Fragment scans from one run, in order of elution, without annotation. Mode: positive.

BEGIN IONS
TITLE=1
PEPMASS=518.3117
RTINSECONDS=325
518.317 4
459.247 16
314.275 9
313.272 40
185.077 4
184.072 100
146.980 27
124.999 4
104.106 14
86.094 4
END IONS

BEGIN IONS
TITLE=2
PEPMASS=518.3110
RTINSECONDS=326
460.252 7
459.249 21
314.276 10
313.274 52
257.247 5
185.075 4
184.072 100
146.980 43
124.998 6
104.105 17
END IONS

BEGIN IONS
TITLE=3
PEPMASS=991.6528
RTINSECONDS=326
518.322 2
497.341 11
496.339 39
185.077 5
184.072 100
104.106 2
END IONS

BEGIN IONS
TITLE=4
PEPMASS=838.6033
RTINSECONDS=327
820.599 33
518.320 96
496.343 29
459.243 46
255.209 100
184.074 92
161.132 54
146.979 29
114.092 38
104.104 48
END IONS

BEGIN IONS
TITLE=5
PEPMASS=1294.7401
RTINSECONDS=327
838.622 39
518.321 100
496.345 49
423.271 33
417.353 31
416.353 68
261.220 31
255.214 42
184.071 50
104.109 71
END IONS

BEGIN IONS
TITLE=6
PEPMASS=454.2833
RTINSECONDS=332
379.918 5
355.218 5
315.284 5
314.276 17
313.274 100
282.279 20
END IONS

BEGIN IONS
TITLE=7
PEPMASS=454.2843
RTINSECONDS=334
314.278 17
313.273 100
283.283 4
282.279 21
239.236 3
173.020 3
155.011 6
98.982 5
95.084 4
END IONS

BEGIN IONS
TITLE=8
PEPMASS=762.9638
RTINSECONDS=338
518.320 33
515.313 8
496.342 8
479.331 7
478.327 16
460.251 7
459.247 40
313.274 8
184.071 14
104.105 100
END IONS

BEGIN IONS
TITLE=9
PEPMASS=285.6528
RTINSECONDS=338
228.979 32
216.978 56
198.967 42
190.964 31
184.072 100
172.950 23
136.930 28
124.997 17
112.991 30
104.106 58
END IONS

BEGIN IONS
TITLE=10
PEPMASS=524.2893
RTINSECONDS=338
496.340 13
494.230 11
479.333 9
478.328 35
314.029 9
313.273 10
240.103 9
184.072 100
163.017 8
104.105 25
END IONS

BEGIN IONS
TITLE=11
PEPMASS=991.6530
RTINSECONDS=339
498.345 4
497.343 26
496.339 100
478.329 6
184.072 22
104.105 10
END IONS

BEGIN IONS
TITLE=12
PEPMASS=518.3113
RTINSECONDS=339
478.329 4
461.253 3
460.252 21
459.247 100
415.221 3
314.278 5
313.273 23
184.073 4
146.980 20
104.105 30
END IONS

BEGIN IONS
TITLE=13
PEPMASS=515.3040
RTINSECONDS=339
479.330 4
478.329 12
460.250 5
459.247 100
449.197 4
313.273 29
216.978 7
184.074 8
146.981 19
104.106 47
END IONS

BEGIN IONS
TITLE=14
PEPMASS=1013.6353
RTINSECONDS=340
1011.150 3
520.328 5
519.324 25
518.321 100
515.314 3
510.355 4
496.339 5
460.250 7
459.248 35
104.105 31
END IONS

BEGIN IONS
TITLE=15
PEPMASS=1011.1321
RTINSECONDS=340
763.481 3
762.979 3
519.324 19
518.320 100
515.316 5
510.355 5
496.337 4
460.252 7
459.248 41
104.105 42
END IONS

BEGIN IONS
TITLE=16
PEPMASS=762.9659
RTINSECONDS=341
518.321 25
515.315 9
496.339 8
479.336 5
478.330 21
459.247 36
313.273 9
240.096 5
184.072 15
104.105 100
END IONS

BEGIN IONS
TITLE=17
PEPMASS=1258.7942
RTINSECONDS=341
1013.653 19
1011.147 18
1010.641 20
762.978 13
519.324 23
518.321 84
510.355 23
496.338 16
459.247 18
104.105 100
END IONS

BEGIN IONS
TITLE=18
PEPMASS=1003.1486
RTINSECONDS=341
991.681 6
519.321 14
518.321 60
510.359 8
497.343 23
496.338 100
478.323 10
459.246 25
184.073 44
104.105 59
END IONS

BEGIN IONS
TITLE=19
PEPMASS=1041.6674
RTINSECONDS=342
547.358 25
546.355 85
519.328 8
518.320 25
497.341 24
496.339 100
478.328 7
459.246 11
184.073 61
104.105 34
END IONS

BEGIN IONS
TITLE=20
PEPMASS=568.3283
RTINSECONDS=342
568.334 7
511.276 5
510.265 33
509.265 100
465.236 5
363.292 7
184.072 46
146.980 28
125.000 6
104.106 37
END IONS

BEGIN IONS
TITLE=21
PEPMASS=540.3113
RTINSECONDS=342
528.344 17
499.214 25
478.327 21
345.206 16
313.276 14
240.100 18
216.976 14
184.073 50
104.104 100
86.095 18
END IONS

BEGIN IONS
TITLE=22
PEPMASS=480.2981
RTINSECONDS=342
340.291 40
339.288 100
308.290 10
247.241 11
177.166 9
149.133 13
135.117 9
121.100 10
111.118 9
95.086 12
END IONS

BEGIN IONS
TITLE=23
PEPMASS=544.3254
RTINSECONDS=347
544.333 4
486.262 3
485.263 12
340.294 4
339.289 17
185.074 5
184.073 100
146.981 22
124.999 6
104.105 20
END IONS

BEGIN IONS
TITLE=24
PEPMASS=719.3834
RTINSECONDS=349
622.042 12
544.344 12
492.253 16
491.263 100
470.206 12
469.201 52
195.075 13
184.071 18
133.105 15
104.107 15
END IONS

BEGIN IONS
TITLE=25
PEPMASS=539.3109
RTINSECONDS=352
539.317 100
359.025 3
337.209 3
311.285 3
265.070 3
184.072 33
165.026 3
104.105 4
98.976 3
END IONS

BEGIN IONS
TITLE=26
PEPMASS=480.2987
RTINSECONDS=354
341.298 3
340.291 23
339.287 100
308.294 22
265.250 3
173.023 4
155.008 3
149.131 3
135.117 3
98.979 4
END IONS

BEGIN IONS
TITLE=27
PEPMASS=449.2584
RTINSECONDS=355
339.283 7
338.272 24
337.275 100
169.026 15
163.149 8
133.099 8
119.085 8
112.997 29
95.086 14
93.072 8
END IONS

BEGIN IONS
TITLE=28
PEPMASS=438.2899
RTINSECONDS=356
420.294 6
338.270 6
285.293 12
284.294 14
267.287 14
266.283 100
266.247 7
184.119 5
155.007 7
93.071 5
END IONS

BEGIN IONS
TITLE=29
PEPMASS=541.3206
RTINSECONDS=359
505.344 7
504.346 9
486.260 5
485.263 100
475.207 6
339.288 28
339.219 5
184.071 9
146.981 18
104.106 38
END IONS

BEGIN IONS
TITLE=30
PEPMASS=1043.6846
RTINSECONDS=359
544.339 6
524.362 3
523.358 26
522.355 100
505.353 2
504.348 6
485.261 2
184.072 30
104.106 15
END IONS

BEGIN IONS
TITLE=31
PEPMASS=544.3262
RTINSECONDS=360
504.344 3
487.272 3
486.267 24
485.264 100
340.291 6
339.289 20
184.072 19
146.981 21
105.108 3
104.106 37
END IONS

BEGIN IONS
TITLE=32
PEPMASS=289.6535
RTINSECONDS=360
272.987 38
256.005 100
237.991 25
231.927 24
214.940 81
196.928 33
188.927 27
184.074 62
124.998 46
104.106 29
END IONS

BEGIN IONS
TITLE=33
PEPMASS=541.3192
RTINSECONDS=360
504.347 14
486.271 6
485.263 100
475.214 8
339.289 26
339.221 7
240.100 5
184.072 9
146.981 19
104.105 46
END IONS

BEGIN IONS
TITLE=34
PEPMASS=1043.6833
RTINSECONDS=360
524.361 5
523.359 25
522.355 100
504.343 5
184.072 23
104.106 12
END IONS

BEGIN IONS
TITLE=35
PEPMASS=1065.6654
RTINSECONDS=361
1065.680 8
546.341 3
545.339 25
544.338 100
522.357 5
486.267 9
485.264 39
104.105 30
END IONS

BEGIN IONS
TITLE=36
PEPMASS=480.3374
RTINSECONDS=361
480.343 43
240.098 27
185.076 5
184.073 100
181.026 29
166.064 4
124.999 31
105.108 3
104.106 43
86.093 7
END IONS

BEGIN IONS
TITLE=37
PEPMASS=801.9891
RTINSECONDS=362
544.336 35
522.354 10
504.346 11
486.263 9
485.264 28
339.288 10
184.074 17
105.109 6
104.105 100
86.097 10
END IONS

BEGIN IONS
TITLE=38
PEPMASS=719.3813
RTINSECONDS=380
539.365 30
519.289 49
498.040 26
491.262 26
442.176 28
441.176 100
441.085 33
313.175 27
180.890 27
121.100 33
END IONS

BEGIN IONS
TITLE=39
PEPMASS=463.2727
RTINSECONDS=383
338.277 21
337.273 100
301.097 7
183.040 16
155.006 8
127.012 13
109.101 15
107.086 8
98.982 21
95.088 9
END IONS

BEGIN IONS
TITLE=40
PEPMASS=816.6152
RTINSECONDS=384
798.610 37
507.246 36
373.182 29
257.252 28
255.212 100
239.238 32
195.106 34
184.072 28
161.128 68
131.085 29
END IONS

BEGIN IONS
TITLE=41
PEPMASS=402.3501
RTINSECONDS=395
395.975 11
373.957 8
311.949 9
284.265 10
283.262 100
247.933 11
245.941 8
149.983 17
148.961 11
115.962 18
END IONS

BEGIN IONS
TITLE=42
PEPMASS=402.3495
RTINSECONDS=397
393.974 11
284.269 22
283.261 100
247.934 12
150.958 9
148.962 15
135.969 16
133.974 16
117.957 11
115.962 21
END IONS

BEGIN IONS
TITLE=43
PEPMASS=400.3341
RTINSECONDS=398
373.961 16
339.220 18
311.949 18
283.262 100
148.959 19
133.972 23
119.952 17
117.958 21
115.959 37
85.028 16
END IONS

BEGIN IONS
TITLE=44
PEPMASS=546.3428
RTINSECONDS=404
546.342 18
488.284 12
487.281 32
341.306 100
285.280 16
267.266 8
184.073 18
146.980 93
104.107 11
86.095 10
END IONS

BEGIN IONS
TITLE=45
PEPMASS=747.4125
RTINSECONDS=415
705.980 48
520.292 42
519.288 100
469.209 55
335.258 44
283.018 50
251.127 62
225.167 45
END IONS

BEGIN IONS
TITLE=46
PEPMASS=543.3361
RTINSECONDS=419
506.354 14
506.293 7
488.285 10
487.279 100
477.228 8
341.304 32
216.974 7
184.071 15
146.982 26
104.105 65
END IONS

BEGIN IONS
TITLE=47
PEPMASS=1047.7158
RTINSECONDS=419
526.379 3
525.374 29
524.370 100
524.279 2
506.360 6
184.072 22
104.105 14
END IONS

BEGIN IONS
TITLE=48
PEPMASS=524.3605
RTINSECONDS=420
506.360 4
341.304 3
258.110 3
185.076 6
184.072 100
124.999 5
104.105 16
END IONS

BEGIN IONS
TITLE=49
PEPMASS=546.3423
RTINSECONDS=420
506.359 5
488.283 26
487.279 100
342.307 5
341.304 20
184.071 5
146.981 23
105.110 3
104.105 31
86.096 4
END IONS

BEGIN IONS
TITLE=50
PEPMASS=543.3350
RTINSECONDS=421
506.360 16
488.283 7
487.279 100
477.230 5
341.304 30
240.097 5
216.976 4
184.072 10
146.980 19
104.105 52
END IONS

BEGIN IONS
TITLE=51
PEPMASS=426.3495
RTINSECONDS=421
367.283 21
324.327 28
311.218 18
297.206 19
283.193 15
265.257 14
181.158 11
144.103 41
121.100 12
85.027 100
END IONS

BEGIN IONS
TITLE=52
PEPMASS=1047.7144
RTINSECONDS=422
546.355 3
538.392 2
526.379 6
525.375 29
524.371 100
507.367 3
506.363 4
184.073 30
104.105 16
END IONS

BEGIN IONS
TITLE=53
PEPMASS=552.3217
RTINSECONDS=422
524.374 11
524.271 7
506.364 16
342.308 6
314.031 8
274.005 5
258.005 7
185.077 7
184.073 100
104.105 16
END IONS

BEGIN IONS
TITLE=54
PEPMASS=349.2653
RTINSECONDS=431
180.143 11
179.141 100
123.077 7
109.064 13
95.078 4
END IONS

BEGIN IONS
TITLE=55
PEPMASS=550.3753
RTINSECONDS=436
533.406 5
473.306 5
311.190 5
247.119 6
199.030 7
193.048 5
185.075 10
184.073 100
124.987 6
104.105 22
END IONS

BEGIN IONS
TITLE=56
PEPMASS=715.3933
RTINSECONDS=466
715.402 100
492.261 10
491.261 28
466.200 3
465.214 10
307.230 5
227.140 3
159.118 3
97.028 3
95.083 3
END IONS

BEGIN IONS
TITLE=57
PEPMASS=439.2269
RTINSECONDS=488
437.188 9
339.213 7
338.208 24
337.204 100
337.142 5
319.195 16
251.040 6
209.083 6
193.081 5
155.011 5
END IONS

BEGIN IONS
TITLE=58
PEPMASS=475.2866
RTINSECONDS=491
364.180 12
363.170 54
335.188 4
308.113 29
307.109 95
252.048 13
251.045 100
147.114 4
137.094 4
96.056 4
END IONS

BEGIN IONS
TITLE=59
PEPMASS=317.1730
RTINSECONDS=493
317.176 100
259.126 6
257.105 7
217.077 12
189.054 9
187.108 6
169.055 6
146.996 20
110.974 6
84.959 11
END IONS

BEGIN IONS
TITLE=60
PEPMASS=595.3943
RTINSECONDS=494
358.203 3
337.195 3
336.192 13
335.189 76
319.185 2
318.182 22
317.179 100
END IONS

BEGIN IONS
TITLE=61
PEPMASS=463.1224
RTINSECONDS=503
300.066 24
299.061 68
299.027 10
285.008 20
281.053 17
226.044 27
225.043 100
224.062 15
223.061 50
207.028 13
END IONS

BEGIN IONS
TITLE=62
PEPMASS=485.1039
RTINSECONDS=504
302.058 100
301.055 65
228.229 42
228.038 42
227.038 58
226.051 40
225.040 96
224.063 34
223.070 54
202.040 43
END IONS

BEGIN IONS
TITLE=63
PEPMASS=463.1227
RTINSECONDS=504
301.060 10
300.061 26
299.060 100
285.009 16
283.030 13
281.052 15
227.034 7
226.042 16
225.043 95
223.063 43
END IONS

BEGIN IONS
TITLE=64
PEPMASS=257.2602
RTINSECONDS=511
230.887 65
228.902 64
225.886 73
211.890 45
210.882 100
174.863 48
116.108 38
115.965 43
88.072 53
END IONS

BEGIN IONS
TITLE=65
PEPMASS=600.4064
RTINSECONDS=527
352.238 62
303.195 44
233.153 53
221.153 100
203.141 71
197.132 45
185.132 49
165.091 57
159.116 39
157.100 59
END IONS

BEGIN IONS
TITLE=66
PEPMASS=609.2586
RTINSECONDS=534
591.260 98
577.239 30
563.265 31
560.225 39
559.232 61
551.263 42
550.255 100
549.248 42
531.235 73
515.239 33
END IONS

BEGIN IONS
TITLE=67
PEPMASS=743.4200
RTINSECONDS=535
581.371 10
566.044 9
520.296 26
519.292 100
466.201 12
465.208 57
248.144 9
247.133 20
184.073 11
181.086 10
END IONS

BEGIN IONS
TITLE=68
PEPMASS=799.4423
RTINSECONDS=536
743.421 16
549.256 30
519.273 16
492.268 44
491.264 100
423.050 16
331.184 15
307.223 23
287.207 15
163.900 14
END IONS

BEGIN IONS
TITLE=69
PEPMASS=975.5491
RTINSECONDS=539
975.561 100
697.349 15
681.364 6
453.486 6
417.868 5
353.257 8
END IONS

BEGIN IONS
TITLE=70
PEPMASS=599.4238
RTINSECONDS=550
365.245 5
355.215 11
338.210 21
337.205 100
320.198 6
319.194 29
221.154 9
197.134 6
157.101 6
133.100 5
END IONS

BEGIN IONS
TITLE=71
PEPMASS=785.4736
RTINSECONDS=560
785.484 100
536.300 5
507.253 7
492.270 7
491.270 17
335.263 7
227.127 6
184.072 26
147.115 7
131.084 6
END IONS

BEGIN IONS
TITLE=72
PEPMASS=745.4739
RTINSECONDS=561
584.440 29
583.437 90
333.243 57
308.231 31
307.226 100
259.205 70
241.195 27
215.177 25
159.113 29
147.117 27
END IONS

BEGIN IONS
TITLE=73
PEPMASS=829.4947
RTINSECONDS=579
829.507 100
826.468 7
731.429 9
551.288 14
529.629 4
520.294 6
519.295 10
507.398 17
313.276 8
184.069 11
END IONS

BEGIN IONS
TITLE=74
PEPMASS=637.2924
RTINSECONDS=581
582.245 25
581.244 100
552.269 17
526.184 9
525.183 58
469.123 15
394.090 8
393.088 45
337.021 42
147.116 8
END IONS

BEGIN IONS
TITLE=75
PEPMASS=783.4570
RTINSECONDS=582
783.467 100
519.295 12
507.256 19
492.268 10
491.261 23
469.274 9
315.192 13
307.228 10
184.072 82
171.119 8
END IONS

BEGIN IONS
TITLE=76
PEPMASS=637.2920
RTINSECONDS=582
583.245 9
582.246 36
581.243 100
526.185 10
525.179 44
469.119 13
394.088 9
393.086 61
337.022 49
147.114 12
END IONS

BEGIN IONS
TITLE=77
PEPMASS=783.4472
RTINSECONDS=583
533.273 28
519.283 55
508.266 30
507.258 63
492.259 29
491.260 80
491.224 24
315.191 34
307.228 17
184.073 100
END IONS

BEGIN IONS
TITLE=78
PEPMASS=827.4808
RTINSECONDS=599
827.488 100
549.268 13
520.300 4
519.292 22
335.265 5
331.195 6
306.978 3
305.978 12
184.071 4
144.064 3
END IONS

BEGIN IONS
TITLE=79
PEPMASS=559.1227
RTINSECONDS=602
357.064 93
301.060 84
299.054 43
288.004 47
287.011 55
283.053 45
227.037 71
226.049 56
225.049 100
223.059 43
END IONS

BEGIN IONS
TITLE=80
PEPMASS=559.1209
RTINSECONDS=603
358.073 54
357.072 100
356.077 40
301.059 72
299.060 30
287.003 67
286.008 40
285.007 35
225.056 75
223.061 84
END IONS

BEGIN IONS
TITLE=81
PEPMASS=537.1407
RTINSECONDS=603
357.071 19
356.071 41
355.071 100
303.020 18
299.060 71
287.008 18
286.009 30
285.009 83
225.043 73
223.063 73
END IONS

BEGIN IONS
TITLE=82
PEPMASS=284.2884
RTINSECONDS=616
251.910 72
229.897 59
228.892 100
210.885 62
130.122 55
115.964 64
107.083 73
102.093 53
93.068 69
88.074 67
END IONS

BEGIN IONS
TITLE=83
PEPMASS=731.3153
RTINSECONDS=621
731.320 30
700.323 15
699.296 23
656.276 10
598.290 12
597.275 20
516.470 9
268.261 15
262.252 23
184.072 100
END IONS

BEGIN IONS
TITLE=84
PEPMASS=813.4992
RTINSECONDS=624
536.286 14
535.284 48
520.304 18
519.292 65
332.001 14
318.217 23
271.114 16
184.071 100
159.078 14
END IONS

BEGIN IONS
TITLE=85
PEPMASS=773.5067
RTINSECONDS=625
612.469 49
611.466 97
335.256 100
333.244 44
261.221 17
259.204 54
241.192 18
161.131 16
147.119 17
135.113 18
END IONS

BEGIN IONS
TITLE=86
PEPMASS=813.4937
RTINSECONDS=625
536.292 14
535.285 25
520.291 21
519.290 100
381.297 7
335.264 10
333.244 10
317.202 14
308.289 7
184.073 70
END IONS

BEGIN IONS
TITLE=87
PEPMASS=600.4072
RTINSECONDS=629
440.293 17
340.238 20
299.201 18
287.201 17
247.168 20
221.152 100
203.142 22
197.129 16
165.091 50
145.097 18
END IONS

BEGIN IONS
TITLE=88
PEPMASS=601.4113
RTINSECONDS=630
440.293 11
340.238 20
247.168 15
234.160 11
221.154 100
203.142 28
181.122 13
165.090 55
151.075 12
145.100 12
END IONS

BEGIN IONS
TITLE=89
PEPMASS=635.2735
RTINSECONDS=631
607.286 30
576.271 36
575.268 100
548.281 11
547.267 23
533.249 10
529.217 9
475.206 11
459.223 9
199.142 10
END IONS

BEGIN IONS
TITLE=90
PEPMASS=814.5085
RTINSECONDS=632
814.515 100
536.283 10
535.283 22
535.235 4
520.295 8
519.292 19
335.261 3
237.109 3
184.073 11
97.029 4
END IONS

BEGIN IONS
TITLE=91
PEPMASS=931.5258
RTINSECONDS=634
931.539 100
770.499 5
769.500 7
682.321 5
681.341 14
654.319 3
653.321 9
324.816 3
117.067 3
97.094 3
END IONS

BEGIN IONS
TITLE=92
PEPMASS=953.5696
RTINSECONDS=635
953.582 100
697.344 13
347.091 6
179.026 4
85.027 5
END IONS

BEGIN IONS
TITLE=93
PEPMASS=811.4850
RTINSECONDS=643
811.494 100
808.525 9
533.273 7
520.312 11
519.290 17
445.232 5
316.190 6
219.170 6
184.073 50
110.067 4
END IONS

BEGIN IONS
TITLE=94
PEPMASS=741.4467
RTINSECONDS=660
741.458 100
630.459 6
629.422 8
492.280 6
492.244 5
491.260 42
369.176 5
263.236 6
195.111 5
105.069 8
END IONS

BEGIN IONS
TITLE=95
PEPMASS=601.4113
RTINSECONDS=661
352.237 14
340.239 13
222.159 15
221.155 100
203.143 19
185.132 13
166.092 20
165.089 73
157.100 13
107.085 14
END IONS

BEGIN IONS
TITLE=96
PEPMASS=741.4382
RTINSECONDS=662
630.449 6
629.434 11
493.270 8
492.264 27
491.261 100
277.183 6
215.182 6
187.144 6
184.074 18
121.103 12
END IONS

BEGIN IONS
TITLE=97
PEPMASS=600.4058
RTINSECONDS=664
340.237 16
299.202 14
221.154 100
203.141 14
181.120 29
165.092 41
159.118 16
151.076 16
147.077 14
143.084 18
END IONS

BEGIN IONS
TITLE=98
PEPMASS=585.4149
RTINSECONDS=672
558.021 23
504.361 12
491.346 10
352.236 17
300.144 18
299.138 100
221.150 18
187.147 10
165.093 13
157.102 14
END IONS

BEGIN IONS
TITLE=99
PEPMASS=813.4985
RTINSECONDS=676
536.277 7
535.287 22
520.300 11
519.291 19
326.220 7
284.815 7
186.069 7
184.074 100
179.066 7
109.064 7
END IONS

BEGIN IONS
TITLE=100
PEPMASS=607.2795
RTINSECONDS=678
579.289 5
575.263 6
549.281 5
548.273 36
547.269 100
519.230 5
462.237 5
461.224 11
460.230 10
459.218 6
END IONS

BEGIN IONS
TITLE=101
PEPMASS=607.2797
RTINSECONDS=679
579.294 5
575.267 5
549.278 7
548.273 39
547.270 100
519.237 5
505.226 5
461.231 12
460.226 9
459.218 5
END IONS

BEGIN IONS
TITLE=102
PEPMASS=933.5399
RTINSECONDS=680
681.354 98
655.322 100
589.485 79
351.256 67
313.275 82
277.218 88
277.193 48
179.143 54
137.054 38
135.118 53
END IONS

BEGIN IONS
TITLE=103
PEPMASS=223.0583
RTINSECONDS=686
210.017 27
209.012 100
208.035 27
207.031 84
196.975 27
191.000 68
169.031 26
155.973 27
140.951 26
119.952 31
END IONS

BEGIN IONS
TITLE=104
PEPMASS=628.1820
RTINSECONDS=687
359.026 26
357.067 24
356.070 38
355.070 100
300.063 17
299.062 70
286.010 17
285.009 56
225.043 47
223.063 68
END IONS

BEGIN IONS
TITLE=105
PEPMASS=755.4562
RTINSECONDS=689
755.467 31
629.454 2
569.506 2
505.273 4
491.258 6
342.280 4
333.040 2
310.029 2
184.072 100
125.003 3
END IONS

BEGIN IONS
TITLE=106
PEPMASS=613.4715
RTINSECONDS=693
337.271 54
335.256 76
261.220 100
259.203 55
187.149 52
173.131 68
159.115 57
147.118 59
133.099 77
109.100 88
END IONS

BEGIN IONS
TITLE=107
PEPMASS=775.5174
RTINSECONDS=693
613.480 22
337.271 15
336.262 22
335.256 100
261.222 34
259.205 13
184.070 16
133.099 10
121.097 10
95.083 12
END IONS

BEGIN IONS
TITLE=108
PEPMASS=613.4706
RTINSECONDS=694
595.472 45
337.273 44
335.257 100
261.221 74
259.206 42
173.131 44
149.131 42
135.115 46
133.100 50
121.100 40
END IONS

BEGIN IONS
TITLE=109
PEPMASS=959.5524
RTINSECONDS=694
798.523 6
797.523 14
683.350 9
682.348 34
681.345 100
519.290 5
336.257 5
335.258 10
END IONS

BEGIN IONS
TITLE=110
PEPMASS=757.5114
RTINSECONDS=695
335.261 20
261.221 12
185.078 6
184.073 100
173.134 9
145.101 8
135.114 7
131.082 6
121.100 9
107.085 6
END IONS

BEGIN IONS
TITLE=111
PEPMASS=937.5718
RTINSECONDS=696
613.488 12
497.319 8
337.269 9
336.264 24
335.256 100
301.217 9
261.219 29
259.200 10
243.211 12
173.132 13
END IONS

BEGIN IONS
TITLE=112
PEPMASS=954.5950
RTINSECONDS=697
681.342 13
614.487 7
613.491 11
595.474 15
337.271 8
336.261 24
335.258 100
262.227 8
261.220 29
243.208 6
END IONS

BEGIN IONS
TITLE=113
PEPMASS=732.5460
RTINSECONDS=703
589.454 5
570.509 11
553.501 9
552.491 37
534.487 6
295.189 4
280.264 25
262.253 11
185.080 5
184.073 100
END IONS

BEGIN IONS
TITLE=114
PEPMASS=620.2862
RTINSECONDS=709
593.278 12
562.286 35
561.285 100
558.017 28
540.007 89
477.989 33
475.994 21
455.987 17
415.972 13
393.970 19
END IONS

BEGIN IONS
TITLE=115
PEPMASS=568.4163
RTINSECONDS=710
211.148 66
209.132 63
197.131 76
185.132 51
173.132 61
159.117 72
157.101 74
145.099 100
143.085 58
119.086 66
END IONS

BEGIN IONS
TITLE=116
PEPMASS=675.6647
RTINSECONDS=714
339.343 8
338.341 45
321.314 11
303.304 11
185.076 4
184.072 100
170.152 4
149.130 4
128.108 4
124.998 4
END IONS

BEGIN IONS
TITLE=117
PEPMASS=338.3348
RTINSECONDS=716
149.131 68
135.116 97
121.100 100
114.089 59
111.079 57
107.083 81
100.074 67
97.099 81
97.063 58
95.084 76
END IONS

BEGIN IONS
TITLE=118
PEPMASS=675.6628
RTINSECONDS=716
339.345 15
338.341 57
321.313 16
303.303 13
184.073 100
177.163 6
163.146 6
135.113 6
109.100 6
97.100 7
END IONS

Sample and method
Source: Homo sapiens and Solanum lycopersicum mixture
Instrument: maXis
Preparation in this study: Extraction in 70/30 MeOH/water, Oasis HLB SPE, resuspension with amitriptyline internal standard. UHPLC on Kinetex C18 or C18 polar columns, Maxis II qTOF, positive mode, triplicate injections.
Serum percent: 75
Material: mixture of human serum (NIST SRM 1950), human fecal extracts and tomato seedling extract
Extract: 70/30 methanol/water, SPE Oasis HLB
Project: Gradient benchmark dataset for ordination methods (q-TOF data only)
